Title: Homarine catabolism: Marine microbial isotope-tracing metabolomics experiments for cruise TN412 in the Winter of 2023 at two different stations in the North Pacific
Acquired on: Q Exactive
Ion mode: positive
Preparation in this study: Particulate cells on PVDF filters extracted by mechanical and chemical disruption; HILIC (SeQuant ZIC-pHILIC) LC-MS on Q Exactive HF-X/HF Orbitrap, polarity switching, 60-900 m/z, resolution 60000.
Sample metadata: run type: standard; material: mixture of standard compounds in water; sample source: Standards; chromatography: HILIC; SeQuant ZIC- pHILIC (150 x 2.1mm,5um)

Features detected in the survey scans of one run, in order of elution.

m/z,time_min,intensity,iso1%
139.050,9.49,5.6e4,-
168.069,9.49,4.2e4,-
355.934,9.49,4.2e4,-
163.075,9.49,4.1e4,-
392.025,9.49,3.6e4,-
265.177,9.49,3.1e4,-
109.076,9.49,2.4e4,-
156.991,9.49,2.0e4,-
95.050,9.50,8.5e4,-
313.143,9.50,4.6e4,-
111.067,9.50,3.8e4,-
73.532,9.50,3.2e4,-
120.066,9.50,3.0e4,-
153.091,9.50,2.3e4,-
124.004,9.50,2.0e4,-
141.066,9.53,2.5e4,-
338.056,9.55,3.8e4,-
108.081,9.55,2.2e4,-
100.040,9.56,3.4e4,-
179.997,9.56,2.5e4,-
215.164,9.56,2.3e4,-
128.954,9.56,2.2e4,-
181.122,9.56,2.1e4,-
213.094,9.58,6.9e4,-
88.051,9.59,4.9e4,-
159.030,9.59,4.1e4,-
227.018,9.59,3.4e4,-
115.076,9.59,2.4e4,-
240.960,9.59,2.4e4,-
301.019,9.61,6.0e4,-
299.985,9.61,3.7e4,-
390.073,9.61,3.6e4,-
241.994,9.63,7.3e4,-
238.023,9.63,6.5e4,-
105.070,9.63,6.1e4,-
260.005,9.63,4.3e4,-
172.097,9.63,4.2e4,-
64.016,9.63,2.5e4,-
196.080,9.63,2.2e4,-
122.071,9.63,2.1e4,-
